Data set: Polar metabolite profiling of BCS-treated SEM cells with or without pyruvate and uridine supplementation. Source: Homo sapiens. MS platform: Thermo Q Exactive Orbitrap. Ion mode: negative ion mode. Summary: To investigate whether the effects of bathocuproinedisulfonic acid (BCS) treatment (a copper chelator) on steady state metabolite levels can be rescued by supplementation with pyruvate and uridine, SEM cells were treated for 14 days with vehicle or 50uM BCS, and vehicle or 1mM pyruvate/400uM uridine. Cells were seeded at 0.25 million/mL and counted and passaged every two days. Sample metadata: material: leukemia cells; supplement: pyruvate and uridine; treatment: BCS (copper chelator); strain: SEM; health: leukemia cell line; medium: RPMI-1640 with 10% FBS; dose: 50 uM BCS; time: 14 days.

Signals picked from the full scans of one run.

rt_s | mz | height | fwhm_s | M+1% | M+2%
1088 | 150.962 | 3.8e5 | 34 | - | -
1088 | 706.783 | 3.7e5 | 13 | - | -
1088 | 408.884 | 3.3e5 | 15 | - | -
1088 | 343.897 | 3.2e5 | 22 | - | -
1088 | 860.386 | 2.6e5 | 20 | - | -
1088 | 244.963 | 2.5e5 | 21 | - | -
1088 | 129.019 | 2.3e5 | 21 | - | -
1088 | 832.744 | 2.2e5 | 10 | - | -
1088 | 84.991 | 2.0e5 | 19 | - | -
1088 | 230.947 | 1.7e5 | 10 | - | -
1088 | 918.711 | 1.7e5 | 6 | - | -
1088 | 70.313 | 1.6e5 | 7 | - | -
1088 | 82.087 | 1.5e5 | 13 | - | -
1088 | 449.861 | 1.5e5 | 12 | - | -
1088 | 85.752 | 1.5e5 | 6 | - | -
1088 | 76.200 | 1.4e5 | 10 | - | -
1088 | 138.999 | 1.4e5 | 29 | - | -
1088 | 87.974 | 1.4e5 | 10 | - | -
1088 | 297.914 | 1.2e5 | 23 | - | -
1088 | 489.853 | 1.2e5 | 22 | - | -
1088 | 335.059 | 1.2e5 | 23 | - | -
1088 | 171.066 | 1.0e5 | 15 | - | -
1088 | 71.012 | 9.2e4 | 15 | - | -
1088 | 352.946 | 8.7e4 | 7 | - | -
1089 | 560.317 | 5.1e5 | 16 | - | -
1089 | 400.911 | 1.8e5 | 23 | - | -
1089 | 368.384 | 1.3e6 | 23 | - | -
1089 | 864.724 | 1.0e6 | 22 | - | -
1089 | 526.828 | 9.3e5 | 18 | - | -
1089 | 739.261 | 5.8e5 | 20 | 70 | -
1089 | 792.245 | 5.7e5 | 19 | 65 | -
1089 | 696.774 | 3.3e5 | 16 | - | -
1089 | 294.886 | 3.3e5 | 26 | - | -
1089 | 334.875 | 3.2e5 | 28 | - | -
1089 | 803.073 | 3.1e5 | 16 | - | -
1089 | 124.001 | 3.0e5 | 34 | - | -
1089 | 812.748 | 2.9e5 | 12 | - | -
1089 | 220.179 | 2.6e5 | 16 | - | -
1089 | 122.963 | 2.3e5 | 7 | - | -
1089 | 185.976 | 1.8e5 | 26 | - | -
1089 | 840.762 | 1.8e5 | 6 | - | -
1089 | 188.871 | 1.2e5 | 25 | - | -
1089 | 314.918 | 8.1e4 | 6 | - | -
1089 | 140.934 | 7.4e4 | 6 | - | -
1089 | 661.451 | 7.2e4 | 9 | - | -
1090 | 336.900 | 1.0e6 | 25 | - | -
1090 | 402.873 | 8.9e5 | 24 | 16 | -
1090 | 315.402 | 1.8e5 | 5 | - | -
1090 | 334.929 | 1.5e5 | 28 | - | -
1090 | 612.697 | 6.2e4 | 6 | - | -
1091 | 613.802 | 1.1e6 | 22 | - | -
1091 | 296.908 | 9.1e5 | 22 | - | -
1091 | 189.943 | 9.0e5 | 31 | - | -
1091 | 277.925 | 6.7e5 | 25 | - | -
1091 | 190.943 | 5.0e5 | 29 | - | -
1091 | 309.951 | 4.8e5 | 24 | - | -
1091 | 334.879 | 2.7e5 | 15 | - | -
1091 | 103.413 | 2.2e5 | 7 | - | -
1091 | 228.841 | 2.0e5 | 19 | - | -
1091 | 73.978 | 1.6e5 | 6 | - | -
1091 | 752.760 | 1.5e5 | 6 | - | -
1091 | 417.902 | 1.5e5 | 24 | - | -
1091 | 293.919 | 1.3e5 | 8 | - | -
1091 | 101.989 | 1.2e5 | 27 | - | -
1091 | 136.983 | 1.1e5 | 16 | - | -
1091 | 374.889 | 1.0e5 | 16 | - | -
1091 | 540.820 | 8.3e4 | 14 | - | -
1092 | 372.894 | 1.3e5 | 38 | - | -
1092 | 686.281 | 6.4e5 | 20 | 16 | -
1092 | 124.972 | 3.3e5 | 29 | - | -
1092 | 966.016 | 2.9e5 | 9 | - | -
1092 | 122.972 | 2.6e5 | 18 | - | -
1092 | 754.422 | 2.3e5 | 7 | - | -
1092 | 760.762 | 1.4e5 | 6 | - | -
1092 | 189.008 | 1.2e5 | 29 | - | -
1092 | 384.875 | 1.2e5 | 7 | - | -
1092 | 85.029 | 1.2e5 | 7 | - | -
1092 | 185.082 | 1.1e5 | 6 | - | -
1092 | 93.001 | 7.6e4 | 6 | - | -
1094 | 789.742 | 1.8e5 | 25 | - | -
1094 | 163.994 | 1.5e5 | 34 | - | -
1094 | 402.372 | 1.2e5 | 10 | - | -
1094 | 147.030 | 1.2e5 | 6 | - | -
1094 | 250.145 | 1.0e5 | 6 | - | -
1094 | 390.922 | 6.6e4 | 7 | - | -
1095 | 294.917 | 1.4e5 | 6 | - | -
1095 | 228.838 | 1.3e5 | 7 | - | -
1095 | 478.857 | 1.2e5 | 27 | - | -
1095 | 123.003 | 1.2e5 | 31 | - | -
1095 | 614.304 | 9.7e4 | 6 | - | -
1095 | 719.098 | 9.2e4 | 6 | - | -
1095 | 313.917 | 7.8e4 | 9 | - | -
1095 | 218.968 | 7.7e4 | 10 | - | -
1095 | 282.940 | 6.2e4 | 9 | - | -
1096 | 229.023 | 2.0e5 | 22 | - | -
1096 | 294.881 | 9.3e4 | 7 | - | -
1096 | 527.830 | 8.1e4 | 6 | - | -
1096 | 333.899 | 5.6e4 | 6 | - | -
1098 | 188.931 | 2.3e5 | 7 | - | -
1098 | 697.109 | 7.9e4 | 3 | - | -
